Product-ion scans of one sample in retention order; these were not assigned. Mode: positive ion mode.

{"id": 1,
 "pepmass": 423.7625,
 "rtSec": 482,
 "mz_values": [85.0284, 144.1014, 163.0167, 184.0749, 267.2692, 269.1064, 285.2838, 287.1176, 351.1828, 369.1974, 369.3009, 387.2050, 388.2086, 421.3789],
 "intensity_values": [1.00, 0.18, 0.04, 0.11, 0.05, 0.05, 0.05, 0.08, 0.06, 0.12, 0.31, 0.15, 0.04, 0.10]}

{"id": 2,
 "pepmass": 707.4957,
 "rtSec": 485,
 "mz_values": [184.0723, 185.0765, 291.2323, 317.2005, 351.2500, 373.2278, 377.2686, 523.4160, 704.4993, 705.4899, 707.4921],
 "intensity_values": [0.49, 0.05, 0.06, 0.06, 0.05, 0.04, 0.04, 0.05, 0.04, 0.05, 1.00]}

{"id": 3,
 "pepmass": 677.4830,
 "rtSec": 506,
 "mz_values": [135.0905, 184.0735, 231.1427, 331.2144, 349.2701, 350.2601, 350.7590, 351.2517, 353.2653, 359.2666, 359.7473, 387.2554, 515.3884, 677.4825],
 "intensity_values": [0.01, 0.16, 0.02, 0.01, 0.01, 0.17, 0.06, 0.02, 0.05, 0.01, 0.01, 0.01, 0.01, 1.00]}

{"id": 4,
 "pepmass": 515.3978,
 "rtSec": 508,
 "mz_values": [112.0283, 149.0129, 223.0490, 231.1433, 240.1465, 313.2058, 313.2736, 331.2157, 332.2194, 350.2595, 350.7597, 351.2610, 387.2446, 405.2542],
 "intensity_values": [0.16, 0.14, 0.32, 0.54, 0.12, 0.20, 0.09, 0.50, 0.10, 1.00, 0.46, 0.13, 0.29, 0.17]}

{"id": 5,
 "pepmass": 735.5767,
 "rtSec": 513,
 "mz_values": [124.9991, 184.0726, 185.0783, 343.1968, 376.2834, 379.2838, 380.2887, 381.2910, 477.3580, 733.4627],
 "intensity_values": [0.03, 0.83, 0.05, 0.05, 0.04, 1.00, 0.19, 0.05, 0.05, 0.03]}

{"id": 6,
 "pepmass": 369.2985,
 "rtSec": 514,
 "mz_values": [311.2949, 312.2986, 369.2978],
 "intensity_values": [0.26, 0.11, 1.00]}

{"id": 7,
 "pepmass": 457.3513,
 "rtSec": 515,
 "mz_values": [85.0288, 114.0645, 137.0469, 144.0993, 184.0738, 337.2015, 397.3341, 398.3351, 454.3891, 455.3986, 457.3504],
 "intensity_values": [1.00, 0.14, 0.41, 0.30, 0.88, 0.16, 0.45, 0.20, 0.25, 0.14, 0.83]}

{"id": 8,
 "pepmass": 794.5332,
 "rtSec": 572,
 "mz_values": [86.0969, 146.9819, 184.0738, 185.0762, 609.4512, 611.4665, 612.4707, 613.4819, 614.4861, 735.4598, 736.4626, 737.4727, 738.4787, 794.5345],
 "intensity_values": [0.04, 0.11, 1.00, 0.07, 0.03, 0.46, 0.17, 0.27, 0.08, 0.58, 0.24, 0.24, 0.07, 0.32]}

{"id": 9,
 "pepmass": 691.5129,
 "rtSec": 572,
 "mz_values": [117.0908, 184.0740, 351.2142, 353.2292, 389.2482, 409.2613, 437.2173, 447.3000, 505.3468, 506.3420, 563.3790, 688.4772, 689.4983, 691.5160],
 "intensity_values": [0.03, 0.15, 0.03, 0.06, 0.03, 0.06, 0.05, 0.03, 0.07, 0.03, 0.03, 0.03, 0.18, 1.00]}

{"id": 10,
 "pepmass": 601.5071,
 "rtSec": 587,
 "mz_values": [137.0455, 138.0476, 361.1917, 417.2579, 447.4590, 583.4963, 584.4995, 585.5012, 601.5040],
 "intensity_values": [1.00, 0.05, 0.04, 0.02, 0.03, 0.52, 0.19, 0.04, 0.03]}

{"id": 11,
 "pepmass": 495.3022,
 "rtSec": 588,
 "mz_values": [85.0298, 184.0717, 495.3013],
 "intensity_values": [0.01, 0.01, 1.00]}

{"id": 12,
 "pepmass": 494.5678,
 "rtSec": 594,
 "mz_values": [85.0271, 184.0735, 242.2843, 439.3755, 494.5684],
 "intensity_values": [0.06, 0.04, 0.03, 0.03, 1.00]}

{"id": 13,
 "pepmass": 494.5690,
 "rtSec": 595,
 "mz_values": [85.0296, 144.1026, 184.0748, 439.3778, 494.5688],
 "intensity_values": [0.05, 0.02, 0.04, 0.03, 1.00]}

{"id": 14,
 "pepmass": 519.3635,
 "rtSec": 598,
 "mz_values": [120.0813, 166.0875, 174.0898, 184.0732, 185.0769, 206.0663, 268.3002, 309.2637, 326.2886, 327.2919, 328.2921, 416.3541, 417.3598, 519.3650],
 "intensity_values": [0.28, 0.14, 0.08, 1.00, 0.07, 0.09, 0.17, 0.07, 0.99, 0.16, 0.11, 0.14, 0.06, 0.37]}

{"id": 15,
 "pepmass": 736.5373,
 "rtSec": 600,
 "mz_values": [184.0739, 185.0753, 279.2674, 359.2562, 361.2758, 363.2952, 364.2659, 378.2818, 482.3098, 575.5067, 592.5040, 595.4728, 733.5209, 736.5342],
 "intensity_values": [0.40, 0.03, 0.01, 0.02, 0.02, 0.02, 0.01, 0.01, 0.01, 0.01, 0.02, 0.01, 0.03, 1.00]}

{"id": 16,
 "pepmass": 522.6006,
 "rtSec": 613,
 "mz_values": [184.0733, 185.0767, 270.3245, 519.4743, 522.5983],
 "intensity_values": [0.46, 0.04, 0.02, 0.01, 1.00]}

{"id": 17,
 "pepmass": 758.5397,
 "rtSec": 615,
 "mz_values": [179.1453, 184.0735, 185.0769, 277.2166, 601.5190, 617.5157, 618.5181, 756.4940, 756.5535, 756.9949, 758.5452],
 "intensity_values": [0.02, 1.00, 0.06, 0.03, 0.03, 0.14, 0.07, 0.15, 0.10, 0.15, 0.02]}

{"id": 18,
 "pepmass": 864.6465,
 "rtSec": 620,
 "mz_values": [184.0734, 256.2643, 284.2961, 302.3051, 522.5262, 523.5259, 524.5361, 540.5361, 541.5423, 542.5439, 557.4979, 558.4979, 561.4861, 807.5064],
 "intensity_values": [1.00, 0.08, 0.14, 0.07, 0.61, 0.20, 0.06, 0.29, 0.11, 0.06, 0.12, 0.13, 0.09, 0.05]}

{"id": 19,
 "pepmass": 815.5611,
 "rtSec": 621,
 "mz_values": [184.0736, 185.0771, 673.5219, 674.5242, 813.6845, 815.5616],
 "intensity_values": [1.00, 0.05, 0.05, 0.02, 0.03, 0.39]}

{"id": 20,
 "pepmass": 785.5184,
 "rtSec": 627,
 "mz_values": [125.0001, 164.0087, 184.0735, 185.0770, 341.3034, 625.5203, 645.4871, 785.5166],
 "intensity_values": [0.02, 0.02, 1.00, 0.06, 0.03, 0.04, 0.04, 0.28]}

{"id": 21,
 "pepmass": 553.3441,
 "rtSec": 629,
 "mz_values": [282.2708, 285.2433, 298.3486, 441.2206, 442.2286, 497.2804, 498.2883, 550.6300, 551.3628, 551.6335],
 "intensity_values": [0.03, 0.03, 0.03, 0.13, 0.03, 1.00, 0.24, 0.49, 0.10, 0.24]}

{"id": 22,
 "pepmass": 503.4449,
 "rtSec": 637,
 "mz_values": [361.2748, 457.2747, 501.3498, 501.4301, 503.4440],
 "intensity_values": [0.04, 0.02, 0.03, 0.59, 1.00]}

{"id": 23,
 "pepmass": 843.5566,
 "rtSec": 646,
 "mz_values": [87.0449, 184.0734, 200.1230, 475.2850, 533.3302, 575.5071, 576.5115, 591.3719, 599.5016, 649.4106, 784.4802, 821.0446, 821.5510, 843.5574],
 "intensity_values": [0.01, 0.15, 0.02, 0.02, 0.03, 0.03, 0.01, 0.02, 0.02, 0.01, 0.01, 0.02, 0.01, 1.00]}

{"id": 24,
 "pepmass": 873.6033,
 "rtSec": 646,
 "mz_values": [184.0737, 188.0931, 220.0370, 286.0685, 505.3391, 571.5088, 575.5029, 576.5053, 599.5047, 679.4677, 794.5370, 870.6954, 871.6919, 873.6051],
 "intensity_values": [0.19, 0.02, 0.02, 0.02, 0.01, 0.02, 0.20, 0.04, 0.03, 0.02, 0.02, 0.02, 0.02, 1.00]}

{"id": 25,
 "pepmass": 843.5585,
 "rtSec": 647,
 "mz_values": [184.0729, 417.2527, 475.2861, 533.3358, 575.5085, 599.5062, 600.5046, 649.4168, 765.5094, 784.4944, 820.5712, 821.0680, 841.5873, 843.5583],
 "intensity_values": [0.18, 0.02, 0.03, 0.02, 0.04, 0.03, 0.02, 0.02, 0.01, 0.02, 0.02, 0.01, 0.02, 1.00]}

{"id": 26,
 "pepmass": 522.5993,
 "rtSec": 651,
 "mz_values": [104.1069, 184.0729, 250.2497, 262.2513, 263.2592, 264.2613, 281.2664, 522.5989],
 "intensity_values": [0.01, 0.13, 0.02, 0.09, 0.12, 0.03, 0.02, 1.00]}

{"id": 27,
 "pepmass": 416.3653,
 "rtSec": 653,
 "mz_values": [123.0799, 150.0672, 151.0760, 152.0811, 191.1052, 416.3625],
 "intensity_values": [0.11, 0.21, 1.00, 0.12, 0.24, 0.24]}

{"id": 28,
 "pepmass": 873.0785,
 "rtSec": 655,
 "mz_values": [184.0737, 200.1215, 296.0546, 475.2892, 533.3321, 575.5084, 591.3668, 601.5201, 602.5271, 649.4143, 765.4890, 849.5808, 870.6949, 873.0791],
 "intensity_values": [0.12, 0.01, 0.03, 0.03, 0.02, 0.05, 0.02, 0.07, 0.02, 0.01, 0.02, 0.02, 0.02, 1.00]}

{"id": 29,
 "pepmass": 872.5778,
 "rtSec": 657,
 "mz_values": [87.0450, 184.0732, 200.1193, 296.0506, 417.2465, 475.2888, 533.3336, 575.5023, 591.3717, 601.5211, 602.5262, 649.4168, 870.6010, 872.5790],
 "intensity_values": [0.02, 0.09, 0.02, 0.02, 0.02, 0.02, 0.02, 0.03, 0.02, 0.05, 0.02, 0.02, 0.02, 1.00]}

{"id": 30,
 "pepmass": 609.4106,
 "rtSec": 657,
 "mz_values": [115.9620, 282.2788, 299.3033, 311.2584, 313.2729, 339.2896, 355.2864, 447.2871, 505.3333, 575.5051, 576.5056, 606.4854, 607.4933, 609.4131],
 "intensity_values": [0.02, 0.02, 0.02, 0.07, 0.06, 0.04, 0.02, 0.02, 0.02, 0.07, 0.03, 0.05, 0.16, 1.00]}

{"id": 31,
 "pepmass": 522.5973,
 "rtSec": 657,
 "mz_values": [184.0738, 270.3157, 503.5027, 519.3503, 520.5833, 522.5989],
 "intensity_values": [0.11, 0.02, 0.02, 0.02, 0.02, 1.00]}

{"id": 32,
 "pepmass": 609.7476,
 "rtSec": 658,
 "mz_values": [114.0631, 219.2184, 282.3207, 311.2594, 312.2645, 313.2744, 339.2896, 340.2964, 575.5107, 576.5126, 606.4205, 606.4793, 607.4938, 609.7476],
 "intensity_values": [0.02, 0.02, 0.02, 0.11, 0.03, 0.06, 0.18, 0.03, 0.06, 0.03, 0.03, 0.06, 0.23, 1.00]}

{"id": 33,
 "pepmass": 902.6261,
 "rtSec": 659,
 "mz_values": [157.1224, 188.0928, 305.9822, 326.0636, 447.2913, 563.3784, 601.5203, 602.5261, 625.5189, 626.5256, 679.4745, 795.5388, 900.5460, 902.6266],
 "intensity_values": [0.02, 0.02, 0.02, 0.03, 0.02, 0.02, 0.16, 0.05, 0.03, 0.03, 0.02, 0.02, 0.02, 1.00]}

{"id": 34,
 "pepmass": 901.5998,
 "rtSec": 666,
 "mz_values": [296.0508, 326.0605, 475.2873, 533.3250, 601.5210, 602.5181, 625.5170, 649.4150, 765.5024, 823.5347, 898.7601, 899.1207, 899.6248, 901.5986],
 "intensity_values": [0.02, 0.02, 0.02, 0.02, 0.06, 0.01, 0.02, 0.02, 0.02, 0.02, 0.01, 0.01, 0.02, 1.00]}

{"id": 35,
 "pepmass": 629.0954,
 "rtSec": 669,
 "mz_values": [313.2816, 319.2266, 375.2518, 438.7977, 447.2953, 585.5494, 629.0952],
 "intensity_values": [0.02, 0.04, 0.03, 0.01, 0.02, 0.02, 1.00]}

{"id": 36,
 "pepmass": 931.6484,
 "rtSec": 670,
 "mz_values": [117.0912, 175.1332, 186.1232, 290.0370, 308.0486, 326.0583, 389.2512, 563.3786, 625.5182, 626.5308, 679.4617, 762.5122, 853.5812, 931.6449],
 "intensity_values": [0.02, 0.02, 0.02, 0.02, 0.02, 0.07, 0.02, 0.02, 0.03, 0.02, 0.02, 0.02, 0.02, 1.00]}

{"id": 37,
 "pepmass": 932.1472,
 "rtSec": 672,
 "mz_values": [157.1048, 164.0098, 308.0517, 326.0619, 563.3768, 621.4804, 625.5204, 626.5214, 627.5253, 762.5082, 795.5413, 911.6334, 930.6218, 932.1475],
 "intensity_values": [0.02, 0.01, 0.02, 0.07, 0.02, 0.01, 0.02, 0.01, 0.01, 0.03, 0.01, 0.02, 0.32, 1.00]}

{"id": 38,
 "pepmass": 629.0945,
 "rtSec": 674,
 "mz_values": [117.0926, 331.2150, 351.2254, 375.2523, 389.2554, 409.2670, 447.3000, 474.3165, 496.8383, 505.3248, 530.3747, 563.3766, 586.4370, 629.0952],
 "intensity_values": [0.01, 0.02, 0.01, 0.01, 0.02, 0.01, 0.02, 0.02, 0.01, 0.01, 0.03, 0.01, 0.01, 1.00]}

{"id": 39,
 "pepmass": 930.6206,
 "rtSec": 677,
 "mz_values": [157.1217, 200.1167, 326.0553, 417.2438, 475.2884, 533.3141, 591.3731, 649.4120, 707.4589, 823.5342, 881.5833, 928.1420, 928.6434, 930.6190],
 "intensity_values": [0.02, 0.01, 0.03, 0.01, 0.02, 0.01, 0.01, 0.02, 0.02, 0.02, 0.01, 0.02, 0.03, 1.00]}

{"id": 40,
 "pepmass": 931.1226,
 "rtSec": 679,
 "mz_values": [200.1234, 326.0619, 475.2839, 533.3362, 591.3682, 649.4193, 762.4908, 763.4997, 765.4926, 766.4985, 823.5389, 908.1205, 928.6297, 931.1215],
 "intensity_values": [0.02, 0.02, 0.01, 0.02, 0.01, 0.02, 0.02, 0.01, 0.01, 0.02, 0.01, 0.02, 0.01, 1.00]}

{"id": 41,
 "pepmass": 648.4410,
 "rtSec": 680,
 "mz_values": [319.2329, 380.2444, 645.5057, 646.5208, 648.4414],
 "intensity_values": [0.03, 0.03, 0.07, 0.03, 1.00]}

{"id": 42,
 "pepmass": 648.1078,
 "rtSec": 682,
 "mz_values": [264.2650, 282.2772, 282.3133, 438.2868, 560.5020, 561.5122, 645.5122, 648.1074],
 "intensity_values": [0.02, 0.02, 0.02, 0.02, 0.03, 0.02, 0.02, 1.00]}

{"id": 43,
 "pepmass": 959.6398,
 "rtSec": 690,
 "mz_values": [87.0423, 115.0706, 157.1237, 533.3334, 591.3823, 649.4155, 707.4649, 823.5512, 939.5975, 957.1589, 959.6410],
 "intensity_values": [0.01, 0.01, 0.01, 0.01, 0.01, 0.02, 0.02, 0.02, 0.01, 0.01, 1.00]}

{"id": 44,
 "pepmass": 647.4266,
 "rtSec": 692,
 "mz_values": [80.9485, 282.3166, 380.2479, 467.8149, 587.4702, 632.4139, 647.4269],
 "intensity_values": [0.09, 0.07, 0.06, 0.06, 0.14, 0.07, 1.00]}

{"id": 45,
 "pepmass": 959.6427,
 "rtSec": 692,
 "mz_values": [87.0458, 475.2902, 765.5010, 823.5468, 959.6443],
 "intensity_values": [0.03, 0.03, 0.03, 0.03, 1.00]}

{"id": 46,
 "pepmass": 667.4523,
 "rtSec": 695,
 "mz_values": [613.4799, 651.4316, 665.5292, 667.4538],
 "intensity_values": [0.04, 0.05, 0.03, 1.00]}

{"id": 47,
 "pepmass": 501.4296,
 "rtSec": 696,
 "mz_values": [457.2877, 501.4291],
 "intensity_values": [0.03, 1.00]}

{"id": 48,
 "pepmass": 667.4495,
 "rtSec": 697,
 "mz_values": [409.2749, 496.3331, 505.3206, 651.7626, 667.4514],
 "intensity_values": [0.03, 0.02, 0.02, 0.03, 1.00]}

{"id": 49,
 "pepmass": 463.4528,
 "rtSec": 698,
 "mz_values": [135.1172, 253.2167],
 "intensity_values": [0.11, 1.00]}

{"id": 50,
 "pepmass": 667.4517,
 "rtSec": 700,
 "mz_values": [215.1468, 380.2419, 438.2861, 447.2945, 505.3343, 601.4118, 601.4755, 621.4322, 646.9439, 651.4347, 651.7691, 652.1151, 665.5449, 667.4509],
 "intensity_values": [0.01, 0.01, 0.01, 0.01, 0.01, 0.01, 0.01, 0.01, 0.01, 0.02, 0.02, 0.01, 0.02, 1.00]}

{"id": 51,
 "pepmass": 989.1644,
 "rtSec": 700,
 "mz_values": [117.0918, 533.3248, 707.4498, 986.6860, 987.1702, 989.1629],
 "intensity_values": [0.04, 0.02, 0.02, 0.02, 0.02, 1.00]}

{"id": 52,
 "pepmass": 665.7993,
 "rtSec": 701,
 "mz_values": [186.1230, 380.2432, 409.7682, 423.2664, 438.2913, 475.2879, 621.4244, 640.2007, 651.4388, 651.7714, 652.1033, 662.5308, 663.4698],
 "intensity_values": [0.36, 0.41, 0.53, 0.50, 0.92, 0.47, 0.35, 0.48, 0.85, 1.00, 0.60, 0.35, 0.44]}

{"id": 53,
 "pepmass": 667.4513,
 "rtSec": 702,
 "mz_values": [380.2487, 438.2855, 447.2942, 467.3083, 496.3264, 505.3351, 525.3464, 525.8571, 601.4826, 621.4144, 651.4294, 651.7726, 652.1070, 667.4510],
 "intensity_values": [0.01, 0.01, 0.01, 0.01, 0.01, 0.01, 0.01, 0.01, 0.02, 0.02, 0.02, 0.01, 0.01, 1.00]}

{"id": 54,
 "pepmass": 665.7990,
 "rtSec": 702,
 "mz_values": [157.0988, 311.2949, 351.2345, 409.2638, 438.2851, 447.2979, 563.3770, 622.4242, 651.4329, 651.7753, 652.0893, 663.4726],
 "intensity_values": [0.33, 0.36, 0.41, 0.41, 0.52, 0.76, 0.40, 0.33, 1.00, 0.73, 0.38, 0.70]}

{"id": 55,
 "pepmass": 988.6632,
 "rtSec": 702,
 "mz_values": [87.0440, 359.2072, 765.5013, 988.6606],
 "intensity_values": [0.02, 0.03, 0.03, 1.00]}

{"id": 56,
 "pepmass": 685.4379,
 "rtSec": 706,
 "mz_values": [685.4377],
 "intensity_values": [1.00]}

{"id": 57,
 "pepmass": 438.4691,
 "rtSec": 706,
 "mz_values": [186.1861, 200.2054, 214.2157, 352.6820, 436.4462, 436.4937, 438.4680],
 "intensity_values": [0.10, 0.03, 0.04, 0.03, 0.06, 0.05, 1.00]}

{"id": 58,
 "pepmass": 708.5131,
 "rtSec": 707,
 "mz_values": [361.2737, 439.2022, 495.2685, 496.2707, 551.3297, 552.3338, 607.3917, 608.3945, 609.4025, 639.4936, 663.4556, 664.4582, 665.4645, 708.5143],
 "intensity_values": [0.07, 0.07, 0.49, 0.17, 0.89, 0.35, 1.00, 0.45, 0.09, 0.06, 0.87, 0.44, 0.08, 0.11]}

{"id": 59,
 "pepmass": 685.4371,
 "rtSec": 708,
 "mz_values": [685.4374],
 "intensity_values": [1.00]}

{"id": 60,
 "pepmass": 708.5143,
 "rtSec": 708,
 "mz_values": [439.2045, 495.2663, 496.2715, 551.3301, 552.3358, 607.3938, 608.3929, 609.3989, 639.4998, 663.4549, 664.4575, 665.4583, 705.4656, 708.5229],
 "intensity_values": [0.11, 0.66, 0.21, 0.90, 0.31, 1.00, 0.37, 0.11, 0.05, 0.96, 0.45, 0.12, 0.05, 0.12]}

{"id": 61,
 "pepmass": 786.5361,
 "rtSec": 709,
 "mz_values": [122.0965, 123.0914, 124.0868, 125.0829, 184.0734, 495.2682, 551.3302, 552.3351, 607.3917, 608.3973, 663.4532, 664.4585, 665.4568],
 "intensity_values": [0.02, 0.17, 1.00, 0.36, 0.05, 0.06, 0.12, 0.05, 0.14, 0.07, 0.13, 0.07, 0.02]}

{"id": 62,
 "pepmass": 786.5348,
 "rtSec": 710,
 "mz_values": [123.0914, 124.0867, 125.0825, 126.0854, 127.0880, 184.0722, 495.2669, 551.3279, 552.3334, 607.3926, 608.3916, 663.4599, 664.4596, 784.4852],
 "intensity_values": [0.15, 1.00, 0.32, 0.02, 0.04, 0.06, 0.05, 0.10, 0.04, 0.08, 0.04, 0.07, 0.05, 0.04]}

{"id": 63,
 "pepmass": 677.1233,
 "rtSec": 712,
 "mz_values": [135.0023, 184.0700, 409.2622, 551.3281, 607.3963, 677.1220],
 "intensity_values": [0.16, 0.12, 0.05, 0.07, 0.08, 1.00]}

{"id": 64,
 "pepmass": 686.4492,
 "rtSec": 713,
 "mz_values": [184.0724, 563.4654, 670.7860, 671.1157, 671.4535, 683.4440, 683.9454, 684.4297, 684.5886, 686.4503],
 "intensity_values": [0.08, 0.03, 0.04, 0.06, 0.02, 0.02, 0.02, 0.02, 0.02, 1.00]}

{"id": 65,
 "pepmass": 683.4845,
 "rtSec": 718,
 "mz_values": [215.1464, 380.2528, 409.7681, 438.2829, 467.3013, 496.3239, 615.4993, 616.5042, 617.5037, 670.7823, 671.1122, 671.4518, 680.4684, 681.4317],
 "intensity_values": [0.03, 0.06, 0.04, 0.04, 0.04, 0.04, 1.00, 0.38, 0.08, 0.06, 0.07, 0.04, 0.03, 0.04]}

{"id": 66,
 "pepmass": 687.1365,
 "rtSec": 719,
 "mz_values": [184.0729, 313.2009, 438.2943, 447.2938, 496.3212, 505.3341, 563.4676, 615.5007, 616.4962, 617.5004, 670.7875, 671.4476, 685.4366, 687.1349],
 "intensity_values": [0.02, 0.02, 0.02, 0.01, 0.02, 0.01, 0.02, 0.10, 0.10, 0.04, 0.02, 0.01, 0.14, 1.00]}

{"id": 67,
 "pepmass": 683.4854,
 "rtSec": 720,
 "mz_values": [90.9785, 351.2338, 389.2582, 409.2663, 438.2892, 447.2947, 525.3539, 615.4978, 616.4996, 617.5073, 670.7902, 671.1110, 679.4560, 680.4710],
 "intensity_values": [0.04, 0.04, 0.05, 0.04, 0.06, 0.05, 0.05, 1.00, 0.37, 0.07, 0.06, 0.04, 0.04, 0.04]}

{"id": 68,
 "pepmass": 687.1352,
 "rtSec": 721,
 "mz_values": [184.0746, 389.2489, 467.3053, 615.4996, 616.5018, 617.5026, 685.4347, 687.1358],
 "intensity_values": [0.07, 0.01, 0.01, 0.05, 0.05, 0.02, 0.10, 1.00]}

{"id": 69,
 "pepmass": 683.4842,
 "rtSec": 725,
 "mz_values": [380.7533, 409.2650, 447.2914, 467.3056, 496.3275, 615.4982, 616.5025, 617.5090, 670.7809, 681.4249],
 "intensity_values": [0.04, 0.05, 0.04, 0.05, 0.05, 1.00, 0.45, 0.09, 0.04, 0.05]}

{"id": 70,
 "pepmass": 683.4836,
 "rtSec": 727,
 "mz_values": [359.2588, 615.4977, 616.4991, 617.5168, 679.4639, 681.3930],
 "intensity_values": [0.05, 1.00, 0.55, 0.15, 0.05, 0.08]}

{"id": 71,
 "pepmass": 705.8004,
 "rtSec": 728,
 "mz_values": [641.5120, 642.5149, 690.1304, 690.4689, 705.8013],
 "intensity_values": [0.41, 0.15, 0.08, 0.05, 1.00]}

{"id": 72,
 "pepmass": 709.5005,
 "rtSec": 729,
 "mz_values": [337.2755, 641.4146, 641.5127, 642.5128, 643.5228, 691.1345, 705.4741, 705.7985, 706.1379, 706.4752, 706.8109, 707.1543, 707.4742, 707.8161],
 "intensity_values": [0.03, 0.04, 1.00, 0.32, 0.08, 0.03, 0.04, 0.39, 0.48, 0.39, 0.17, 0.05, 0.03, 0.02]}

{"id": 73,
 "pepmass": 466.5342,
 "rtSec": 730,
 "mz_values": [464.4864, 466.5341],
 "intensity_values": [0.21, 1.00]}

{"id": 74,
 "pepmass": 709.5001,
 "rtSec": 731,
 "mz_values": [361.2761, 640.5621, 641.5147, 642.5131, 643.5262, 690.4659, 690.8094, 705.7996, 706.1375, 706.4785, 706.8168, 706.8846, 707.1550, 707.4696],
 "intensity_values": [0.03, 0.07, 1.00, 0.32, 0.11, 0.08, 0.03, 0.49, 0.77, 0.70, 0.40, 0.03, 0.16, 0.05]}

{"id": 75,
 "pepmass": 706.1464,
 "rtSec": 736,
 "mz_values": [389.2518, 409.2613, 409.7650, 641.5089, 642.5201, 690.1396, 706.1483],
 "intensity_values": [0.02, 0.02, 0.02, 0.11, 0.04, 0.03, 1.00]}

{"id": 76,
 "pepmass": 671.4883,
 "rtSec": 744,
 "mz_values": [90.9767, 602.5468, 603.4960, 604.4976, 605.5045, 668.1115, 668.4047, 669.3359, 669.4252, 669.9361],
 "intensity_values": [0.04, 0.13, 1.00, 0.30, 0.08, 0.05, 0.20, 0.07, 0.23, 0.17]}

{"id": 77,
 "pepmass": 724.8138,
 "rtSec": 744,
 "mz_values": [353.2295, 360.2607, 685.4338, 686.4419, 704.4680, 706.1451, 706.4866, 709.4748, 709.8135, 721.4705, 721.5618, 721.5928, 722.5665, 724.8107],
 "intensity_values": [0.08, 0.04, 0.17, 0.06, 0.04, 0.05, 0.04, 0.08, 0.06, 0.05, 0.06, 0.07, 0.07, 1.00]}

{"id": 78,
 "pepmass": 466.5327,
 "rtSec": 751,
 "mz_values": [240.2370, 464.4849, 466.5329],
 "intensity_values": [0.04, 0.62, 1.00]}

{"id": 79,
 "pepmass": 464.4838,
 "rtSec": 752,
 "mz_values": [240.2302, 241.2381, 461.4864, 464.4824],
 "intensity_values": [0.06, 0.06, 0.04, 1.00]}

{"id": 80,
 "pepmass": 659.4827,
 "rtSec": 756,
 "mz_values": [90.9767, 591.4965, 592.5021, 593.5016],
 "intensity_values": [0.05, 1.00, 0.44, 0.10]}

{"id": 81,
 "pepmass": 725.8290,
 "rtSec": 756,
 "mz_values": [591.4936, 592.5049, 685.4301, 725.8307],
 "intensity_values": [0.13, 0.05, 0.06, 1.00]}

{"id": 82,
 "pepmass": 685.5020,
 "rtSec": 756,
 "mz_values": [90.9753, 184.0771, 617.4048, 617.5104, 618.5178, 619.5209],
 "intensity_values": [0.09, 0.03, 0.04, 1.00, 0.52, 0.12]}

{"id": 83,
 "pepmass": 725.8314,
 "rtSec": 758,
 "mz_values": [591.4973, 685.4327, 725.8304],
 "intensity_values": [0.04, 0.04, 1.00]}

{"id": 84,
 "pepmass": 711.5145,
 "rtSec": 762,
 "mz_values": [90.9757, 643.5265, 644.4611, 644.5295, 645.5328, 646.5351],
 "intensity_values": [0.08, 1.00, 0.03, 0.47, 0.13, 0.03]}

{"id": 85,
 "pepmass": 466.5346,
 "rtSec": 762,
 "mz_values": [242.2829, 464.4833, 466.5341],
 "intensity_values": [0.03, 0.40, 1.00]}

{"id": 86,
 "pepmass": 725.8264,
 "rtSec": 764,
 "mz_values": [591.5018, 685.4396, 704.4740, 725.8285],
 "intensity_values": [0.03, 0.03, 0.02, 1.00]}

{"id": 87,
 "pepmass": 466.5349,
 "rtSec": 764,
 "mz_values": [240.2311, 464.4805, 466.5345],
 "intensity_values": [0.04, 0.27, 1.00]}

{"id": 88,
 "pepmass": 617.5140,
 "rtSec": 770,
 "mz_values": [340.2986, 540.0085, 617.5128],
 "intensity_values": [0.15, 0.39, 1.00]}

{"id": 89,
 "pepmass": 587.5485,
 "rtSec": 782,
 "mz_values": [587.5480],
 "intensity_values": [1.00]}

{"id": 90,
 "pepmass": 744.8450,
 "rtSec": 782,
 "mz_values": [120.9664, 123.1182, 184.0730, 359.2530, 438.2828, 461.2607, 525.3522, 600.5037, 603.4781, 701.4543, 709.3814, 741.4343, 742.4792, 744.8398],
 "intensity_values": [0.07, 0.06, 0.11, 0.07, 0.06, 0.15, 0.06, 0.07, 0.07, 0.16, 0.28, 0.08, 0.16, 1.00]}

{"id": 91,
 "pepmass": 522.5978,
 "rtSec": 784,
 "mz_values": [184.0732, 270.3145, 381.3263, 382.3372, 480.5146, 519.5175, 520.3657, 520.5275, 522.5949],
 "intensity_values": [0.15, 0.02, 0.04, 0.03, 0.03, 0.07, 0.03, 0.03, 1.00]}

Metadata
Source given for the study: food metagenome
MS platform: maXis
Extract: ethanol-water
Material: food
Method: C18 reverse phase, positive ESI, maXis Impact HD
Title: GFOP - Food - Plate1-26;28
Repository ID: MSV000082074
